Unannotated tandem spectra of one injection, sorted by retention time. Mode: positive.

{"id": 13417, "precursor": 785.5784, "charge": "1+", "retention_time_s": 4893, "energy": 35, "peaks": [[250.255, 10], [264.248, 11], [425.238, 54], [439.129, 10], [467.562, 18], [502.308, 22], [504.547, 11], [505.430, 10], [521.556, 20], [522.267, 11], [523.520, 10], [581.482, 17], [588.580, 20], [589.484, 18], [602.861, 15], [605.147, 37], [609.648, 24], [623.380, 100], [629.737, 11], [644.260, 35], [725.492, 11], [742.390, 11]]}

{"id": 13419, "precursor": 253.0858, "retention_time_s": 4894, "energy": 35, "peaks": [[128.984, 13], [141.052, 4], [147.022, 3], [151.056, 100], [151.973, 3], [169.071, 3], [179.005, 3], [197.080, 8], [225.067, 9], [235.056, 13], [238.093, 22]]}

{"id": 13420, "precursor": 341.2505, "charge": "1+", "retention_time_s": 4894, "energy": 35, "peaks": [[121.082, 3], [135.074, 3], [149.065, 4], [247.275, 5], [323.270, 100]]}

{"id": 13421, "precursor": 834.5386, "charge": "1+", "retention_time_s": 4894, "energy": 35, "peaks": [[261.163, 10], [313.315, 63], [317.298, 11], [335.307, 40], [433.104, 4], [465.131, 7], [487.193, 5], [539.392, 30], [561.406, 26], [573.350, 75], [591.311, 83], [603.365, 5], [608.184, 4], [672.359, 9], [736.103, 4], [745.276, 3], [763.415, 6], [767.540, 5], [781.587, 16], [790.347, 8], [799.450, 46], [817.222, 100]]}

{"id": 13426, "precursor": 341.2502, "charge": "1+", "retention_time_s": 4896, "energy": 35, "peaks": [[135.084, 4], [247.260, 5], [305.150, 4], [323.214, 100]]}

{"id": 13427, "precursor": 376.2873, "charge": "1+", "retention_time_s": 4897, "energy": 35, "peaks": [[109.002, 12], [134.926, 12], [182.151, 9], [203.191, 9], [207.074, 15], [221.746, 16], [227.016, 9], [230.093, 10], [255.224, 34], [270.143, 8], [271.100, 9], [283.180, 10], [287.261, 8], [317.036, 11], [327.346, 21], [328.341, 24], [333.980, 10], [346.182, 14], [358.310, 100], [358.945, 9], [361.440, 10], [362.225, 15]]}

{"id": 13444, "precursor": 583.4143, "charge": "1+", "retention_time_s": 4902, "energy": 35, "peaks": [[209.176, 3], [221.132, 14], [364.134, 4], [375.354, 3], [377.323, 4], [385.287, 6], [399.373, 6], [425.436, 9], [477.344, 6], [491.404, 100], [547.482, 5], [565.411, 22]]}

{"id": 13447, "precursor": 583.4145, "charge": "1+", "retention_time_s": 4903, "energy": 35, "peaks": [[221.170, 12], [364.311, 4], [377.249, 5], [385.292, 4], [399.386, 4], [425.413, 9], [477.295, 7], [491.357, 100], [565.531, 24]]}

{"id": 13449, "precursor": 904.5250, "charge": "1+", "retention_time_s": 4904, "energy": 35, "peaks": [[259.071, 29], [263.043, 32], [309.135, 51], [338.047, 29], [434.024, 46], [471.018, 37], [499.608, 42], [502.331, 48], [503.440, 75], [507.775, 83], [592.421, 62], [625.391, 100], [664.947, 29], [680.496, 84], [738.329, 25]]}

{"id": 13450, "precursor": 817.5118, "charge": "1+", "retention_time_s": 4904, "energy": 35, "peaks": [[261.122, 8], [313.213, 26], [335.276, 16], [339.358, 3], [362.066, 4], [425.295, 3], [465.425, 3], [539.221, 18], [561.226, 8], [573.457, 37], [591.369, 100], [633.190, 7], [637.364, 10], [647.694, 5], [655.277, 10], [685.765, 4], [745.327, 10], [757.250, 5], [763.188, 5], [781.276, 22], [799.482, 67]]}

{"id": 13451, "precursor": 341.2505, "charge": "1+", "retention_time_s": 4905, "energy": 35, "peaks": [[135.119, 3], [148.965, 3], [323.311, 100]]}

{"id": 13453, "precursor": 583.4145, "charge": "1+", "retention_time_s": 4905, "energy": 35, "peaks": [[209.068, 3], [221.094, 14], [377.299, 5], [399.413, 6], [425.368, 13], [477.434, 4], [491.446, 100], [547.568, 3], [564.870, 4], [565.494, 20]]}

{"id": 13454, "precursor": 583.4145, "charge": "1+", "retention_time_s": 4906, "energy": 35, "peaks": [[209.231, 5], [221.099, 13], [235.242, 3], [247.204, 4], [364.304, 3], [365.303, 4], [376.376, 4], [377.274, 4], [378.319, 5], [399.334, 4], [400.463, 4], [425.403, 6], [426.435, 8], [431.353, 3], [439.135, 3], [477.282, 3], [478.495, 6], [491.414, 35], [492.350, 100], [548.469, 5], [565.447, 9], [566.439, 24]]}

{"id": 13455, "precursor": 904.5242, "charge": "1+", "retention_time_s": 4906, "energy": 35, "peaks": [[255.013, 59], [366.840, 41], [509.575, 82], [516.355, 30], [517.215, 30], [640.264, 39], [644.302, 27], [707.625, 100], [722.462, 80], [805.713, 89]]}

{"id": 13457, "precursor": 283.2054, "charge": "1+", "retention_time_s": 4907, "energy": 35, "peaks": [[95.020, 5], [118.971, 11], [133.071, 5], [135.025, 23], [145.114, 9], [148.981, 25], [169.061, 6], [171.179, 6], [173.144, 25], [175.205, 6], [191.152, 16], [209.156, 15], [213.179, 8], [223.054, 14], [225.214, 12], [227.043, 11], [237.134, 16], [239.194, 7], [241.143, 6], [247.207, 13], [255.092, 14], [265.162, 100]]}

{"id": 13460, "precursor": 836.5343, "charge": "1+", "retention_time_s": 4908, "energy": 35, "peaks": [[243.174, 6], [313.325, 85], [317.351, 7], [335.364, 36], [337.343, 10], [353.129, 7], [453.462, 8], [467.171, 14], [540.786, 6], [541.435, 31], [562.672, 6], [563.325, 39], [573.423, 100], [575.205, 9], [591.290, 91], [593.490, 6], [765.440, 8], [783.232, 19], [800.884, 12], [801.526, 42], [818.513, 17], [819.206, 94]]}

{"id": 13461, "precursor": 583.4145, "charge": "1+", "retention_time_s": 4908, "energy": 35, "peaks": [[207.152, 4], [209.181, 4], [221.058, 20], [222.160, 7], [233.063, 3], [247.189, 4], [261.274, 6], [375.302, 5], [377.297, 8], [378.351, 5], [385.411, 6], [390.371, 4], [399.313, 4], [400.404, 4], [425.318, 8], [426.365, 7], [430.421, 5], [478.372, 5], [491.328, 58], [492.409, 100], [565.414, 24], [566.455, 23]]}

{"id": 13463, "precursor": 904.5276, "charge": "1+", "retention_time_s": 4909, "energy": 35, "peaks": [[311.230, 35], [445.138, 26], [448.224, 28], [502.521, 38], [503.411, 100], [516.260, 95], [527.547, 39], [535.838, 39], [545.371, 37], [584.372, 16], [590.469, 36], [620.880, 37], [838.238, 36], [844.201, 22], [845.516, 70], [851.132, 28], [886.349, 89]]}

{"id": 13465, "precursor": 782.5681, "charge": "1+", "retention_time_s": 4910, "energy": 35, "peaks": [[503.478, 5], [504.655, 5], [520.369, 4], [522.260, 3], [604.374, 16], [622.406, 100], [766.506, 6]]}

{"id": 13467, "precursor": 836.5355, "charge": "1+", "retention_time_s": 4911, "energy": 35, "peaks": [[331.294, 3], [335.244, 36], [346.155, 4], [453.462, 5], [466.976, 7], [489.302, 9], [539.106, 5], [541.263, 35], [563.316, 37], [573.482, 70], [574.911, 7], [590.634, 3], [591.320, 71], [657.520, 3], [674.227, 3], [747.312, 4], [765.430, 6], [783.613, 9], [792.579, 5], [801.417, 42], [819.275, 100]]}

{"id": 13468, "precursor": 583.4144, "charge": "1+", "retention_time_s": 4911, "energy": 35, "peaks": [[183.090, 5], [207.146, 5], [221.182, 14], [222.158, 6], [223.161, 5], [275.307, 4], [319.196, 5], [365.429, 4], [377.366, 9], [378.406, 6], [389.688, 5], [399.332, 5], [425.254, 10], [426.404, 10], [477.447, 7], [478.427, 7], [491.433, 55], [492.405, 100], [509.390, 6], [548.472, 6], [565.429, 20], [566.452, 28]]}

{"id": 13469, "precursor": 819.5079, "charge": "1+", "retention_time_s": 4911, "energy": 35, "peaks": [[261.323, 8], [313.343, 20], [317.265, 14], [335.310, 16], [435.308, 4], [509.448, 4], [541.322, 37], [545.138, 4], [563.333, 18], [573.414, 29], [581.212, 5], [591.193, 100], [593.598, 7], [747.332, 11], [765.446, 9], [783.461, 10], [801.505, 51]]}

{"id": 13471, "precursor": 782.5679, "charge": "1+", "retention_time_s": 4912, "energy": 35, "peaks": [[503.512, 5], [504.412, 5], [604.546, 14], [622.412, 100]]}

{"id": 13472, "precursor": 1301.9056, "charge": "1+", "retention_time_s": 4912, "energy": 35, "peaks": [[502.369, 26], [520.281, 52], [534.384, 7], [782.444, 100], [796.520, 5], [885.516, 14], [1242.812, 7]]}

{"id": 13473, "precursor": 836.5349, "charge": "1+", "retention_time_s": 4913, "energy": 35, "peaks": [[261.197, 6], [313.277, 57], [317.322, 5], [335.267, 30], [337.368, 5], [353.170, 3], [467.235, 8], [469.519, 4], [498.446, 4], [539.376, 8], [541.402, 32], [563.313, 34], [573.459, 69], [575.518, 11], [591.333, 65], [747.370, 4], [765.393, 4], [783.436, 3], [801.009, 10], [801.656, 22], [819.247, 100]]}

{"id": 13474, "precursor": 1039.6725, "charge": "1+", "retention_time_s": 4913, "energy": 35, "peaks": [[502.414, 34], [520.435, 100], [534.389, 8], [623.332, 7]]}

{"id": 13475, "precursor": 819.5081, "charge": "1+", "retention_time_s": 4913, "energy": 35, "peaks": [[313.319, 28], [333.234, 3], [335.332, 16], [337.328, 3], [540.534, 6], [541.461, 27], [545.401, 4], [563.310, 10], [573.539, 19], [591.394, 100], [615.682, 5], [645.036, 3], [665.438, 4], [673.790, 4], [747.409, 9], [765.487, 7], [783.546, 9], [801.351, 48]]}

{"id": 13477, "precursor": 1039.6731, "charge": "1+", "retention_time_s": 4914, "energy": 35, "peaks": [[502.452, 32], [520.325, 100], [534.476, 9], [623.210, 8]]}

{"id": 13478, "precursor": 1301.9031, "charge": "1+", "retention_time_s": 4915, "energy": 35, "peaks": [[502.450, 25], [520.346, 59], [534.317, 6], [781.867, 11], [782.511, 100], [796.573, 6], [885.481, 16], [1242.666, 6]]}

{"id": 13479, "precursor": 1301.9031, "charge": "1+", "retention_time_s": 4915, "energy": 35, "peaks": [[502.417, 15], [520.354, 47], [521.426, 3], [534.411, 9], [703.295, 4], [782.429, 100], [783.489, 16], [796.633, 8], [885.337, 16], [1242.714, 5]]}

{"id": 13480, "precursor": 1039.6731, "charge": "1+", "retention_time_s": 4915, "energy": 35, "peaks": [[502.366, 35], [503.373, 15], [520.360, 100], [521.418, 43], [534.445, 8], [623.242, 7], [624.341, 3]]}

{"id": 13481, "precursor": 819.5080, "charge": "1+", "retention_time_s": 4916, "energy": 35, "peaks": [[261.196, 6], [313.339, 16], [317.326, 8], [333.385, 3], [335.326, 18], [453.192, 4], [541.239, 19], [563.255, 27], [573.326, 35], [575.660, 3], [591.292, 100], [592.487, 6], [593.511, 4], [734.486, 3], [747.361, 11], [765.635, 4], [783.146, 7], [783.861, 3], [801.485, 44]]}

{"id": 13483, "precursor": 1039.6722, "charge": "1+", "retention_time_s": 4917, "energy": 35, "peaks": [[502.335, 31], [520.312, 100], [534.488, 6], [623.333, 8]]}

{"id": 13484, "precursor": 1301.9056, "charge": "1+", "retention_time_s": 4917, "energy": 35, "peaks": [[502.468, 19], [520.353, 48], [534.452, 8], [782.430, 100], [796.493, 8], [885.368, 15], [1242.620, 4]]}

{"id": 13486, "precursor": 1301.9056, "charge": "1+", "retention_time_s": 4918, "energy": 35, "peaks": [[502.427, 20], [520.352, 49], [521.480, 3], [534.328, 7], [782.430, 100], [783.566, 15], [796.477, 8], [885.440, 18], [886.357, 3], [1242.596, 6]]}

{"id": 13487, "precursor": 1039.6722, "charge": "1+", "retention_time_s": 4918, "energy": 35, "peaks": [[502.358, 38], [503.439, 13], [520.345, 100], [521.334, 35], [534.339, 7], [623.340, 7], [624.418, 3]]}

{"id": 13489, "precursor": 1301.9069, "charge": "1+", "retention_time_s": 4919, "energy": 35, "peaks": [[502.319, 17], [520.329, 45], [534.459, 7], [782.479, 100], [783.548, 14], [796.539, 6], [885.408, 16], [1242.660, 4]]}

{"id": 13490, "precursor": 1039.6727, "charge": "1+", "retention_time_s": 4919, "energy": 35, "peaks": [[502.393, 36], [503.372, 12], [520.389, 100], [521.303, 30], [534.476, 8], [623.261, 10]]}

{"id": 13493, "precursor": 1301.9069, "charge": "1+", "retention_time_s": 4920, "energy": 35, "peaks": [[502.414, 20], [503.458, 14], [520.389, 56], [521.453, 32], [534.303, 4], [535.431, 4], [782.430, 72], [783.434, 100], [784.541, 10], [796.609, 6], [797.516, 7], [885.349, 7], [886.492, 23], [1243.542, 10]]}

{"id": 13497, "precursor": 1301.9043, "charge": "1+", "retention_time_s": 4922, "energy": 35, "peaks": [[502.366, 18], [503.390, 15], [520.353, 53], [521.391, 34], [534.404, 10], [535.284, 3], [703.121, 5], [782.511, 68], [783.471, 100], [784.522, 12], [796.552, 4], [797.555, 6], [885.348, 8], [886.497, 20], [1243.821, 6]]}

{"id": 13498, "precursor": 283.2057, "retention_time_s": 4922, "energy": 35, "peaks": [[134.991, 16], [145.119, 6], [149.104, 35], [157.130, 7], [159.073, 9], [169.023, 6], [173.137, 23], [175.173, 7], [177.184, 6], [183.116, 6], [191.071, 11], [195.166, 9], [209.148, 19], [213.194, 12], [223.192, 15], [225.204, 15], [227.088, 11], [237.176, 13], [239.158, 8], [247.296, 17], [255.271, 41], [265.245, 100]]}

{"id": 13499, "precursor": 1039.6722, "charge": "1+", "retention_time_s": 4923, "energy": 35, "peaks": [[502.365, 33], [503.403, 36], [504.522, 18], [520.349, 99], [521.387, 100], [522.360, 51], [534.377, 6], [535.363, 5], [623.144, 3], [624.145, 10], [625.365, 7]]}

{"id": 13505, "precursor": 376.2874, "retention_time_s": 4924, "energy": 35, "peaks": [[208.143, 10], [214.116, 12], [250.106, 17], [279.830, 39], [312.084, 8], [318.918, 15], [329.881, 8], [332.093, 56], [335.061, 15], [336.087, 7], [348.256, 20], [357.358, 58], [358.387, 100]]}

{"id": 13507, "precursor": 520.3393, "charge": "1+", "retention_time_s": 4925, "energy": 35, "peaks": [[184.013, 30], [502.373, 100]]}

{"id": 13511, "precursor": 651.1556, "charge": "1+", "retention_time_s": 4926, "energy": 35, "peaks": [[271.109, 100], [433.056, 4], [519.067, 61], [565.099, 6]]}

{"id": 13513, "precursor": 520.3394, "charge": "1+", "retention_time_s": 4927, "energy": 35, "peaks": [[184.090, 29], [502.366, 100]]}

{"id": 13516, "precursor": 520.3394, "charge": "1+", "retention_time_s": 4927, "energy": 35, "peaks": [[184.018, 52], [185.110, 6], [502.399, 81], [503.350, 100]]}

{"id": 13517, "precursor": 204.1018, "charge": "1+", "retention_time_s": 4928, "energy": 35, "peaks": [[146.976, 4], [163.041, 4], [187.909, 6], [189.027, 100]]}

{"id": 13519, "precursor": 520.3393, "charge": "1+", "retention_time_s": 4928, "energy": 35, "peaks": [[184.030, 40], [185.097, 6], [502.421, 41], [503.370, 100]]}

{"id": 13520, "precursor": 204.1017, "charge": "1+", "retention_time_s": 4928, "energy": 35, "peaks": [[135.003, 3], [147.013, 4], [148.051, 3], [163.072, 5], [174.072, 4], [188.103, 6], [189.111, 100]]}

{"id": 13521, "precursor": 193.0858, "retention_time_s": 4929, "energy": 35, "peaks": [[105.040, 5], [107.042, 4], [133.051, 3], [134.994, 19], [138.999, 6], [151.003, 8], [152.006, 4], [160.964, 7], [163.019, 100], [164.966, 61], [175.071, 4]]}

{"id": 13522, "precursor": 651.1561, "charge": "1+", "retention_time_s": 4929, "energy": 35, "peaks": [[271.018, 100], [403.099, 3], [433.074, 5], [475.220, 4], [519.168, 63], [565.170, 5]]}

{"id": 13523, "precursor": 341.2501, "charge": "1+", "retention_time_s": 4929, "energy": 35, "peaks": [[134.997, 4], [247.250, 5], [323.200, 100]]}

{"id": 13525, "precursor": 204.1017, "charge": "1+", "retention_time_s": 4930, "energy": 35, "peaks": [[147.039, 3], [163.024, 5], [173.993, 4], [175.966, 3], [188.917, 100]]}

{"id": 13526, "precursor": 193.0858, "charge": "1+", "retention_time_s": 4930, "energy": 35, "peaks": [[104.928, 5], [107.076, 4], [133.066, 4], [134.980, 20], [139.003, 5], [150.988, 8], [152.052, 5], [160.961, 7], [162.998, 100], [164.985, 62], [174.952, 4]]}

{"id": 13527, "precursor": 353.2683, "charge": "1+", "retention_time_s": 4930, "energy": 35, "peaks": [[109.081, 4], [149.078, 4], [159.121, 4], [163.179, 7], [173.031, 5], [187.205, 3], [201.216, 3], [233.235, 6], [243.255, 26], [245.273, 4], [261.251, 100], [263.213, 3], [279.178, 16], [297.128, 4], [335.409, 35]]}

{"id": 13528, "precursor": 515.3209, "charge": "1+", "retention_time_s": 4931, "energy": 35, "peaks": [[215.145, 30], [261.071, 45], [305.147, 19], [306.113, 38], [309.261, 40], [312.384, 100], [332.248, 53], [341.385, 16], [353.106, 77], [358.367, 21], [359.250, 19], [367.228, 16], [383.048, 28], [392.062, 25], [401.359, 28], [418.433, 39], [423.062, 19], [433.390, 21], [436.194, 18], [448.527, 27], [471.276, 22]]}

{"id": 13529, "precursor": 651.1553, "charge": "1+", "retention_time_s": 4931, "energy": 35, "peaks": [[271.029, 100], [433.088, 5], [475.093, 3], [519.069, 58], [565.139, 6]]}

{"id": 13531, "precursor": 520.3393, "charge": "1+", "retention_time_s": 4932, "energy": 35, "peaks": [[184.015, 19], [185.054, 10], [186.026, 7], [502.394, 3], [504.380, 100]]}

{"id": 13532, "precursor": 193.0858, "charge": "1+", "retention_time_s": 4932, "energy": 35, "peaks": [[105.002, 5], [107.044, 4], [133.021, 3], [135.091, 22], [137.105, 3], [138.988, 6], [150.956, 9], [152.076, 4], [161.026, 7], [162.988, 100], [165.031, 62]]}

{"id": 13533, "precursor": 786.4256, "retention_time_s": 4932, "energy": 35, "peaks": [[605.671, 4], [606.492, 16], [622.341, 3], [623.576, 21], [624.492, 100]]}

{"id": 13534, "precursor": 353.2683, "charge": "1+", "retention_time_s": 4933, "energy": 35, "peaks": [[135.176, 5], [148.960, 5], [163.110, 6], [243.266, 22], [261.320, 100], [279.190, 15], [297.250, 4], [309.814, 5], [334.746, 3], [335.382, 26]]}

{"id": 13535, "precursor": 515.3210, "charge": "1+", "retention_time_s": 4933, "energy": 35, "peaks": [[163.167, 19], [191.033, 44], [197.142, 12], [210.986, 30], [231.168, 21], [244.008, 11], [266.274, 17], [278.162, 8], [311.221, 13], [347.146, 17], [349.080, 44], [352.223, 15], [402.268, 9], [425.391, 15], [448.263, 12], [456.205, 14], [497.297, 100], [501.103, 19]]}

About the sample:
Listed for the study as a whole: Petroselinum crispum, blank sample
Mass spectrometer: LTQ-FT (Thermo Fisher Scientific)
Sample: organism: Petroselinum crispum; cultivar: Paramount; tissue: shoot; treatment: greenhouse grown, 34S labeled
Title: LC-MS analysis of parsley
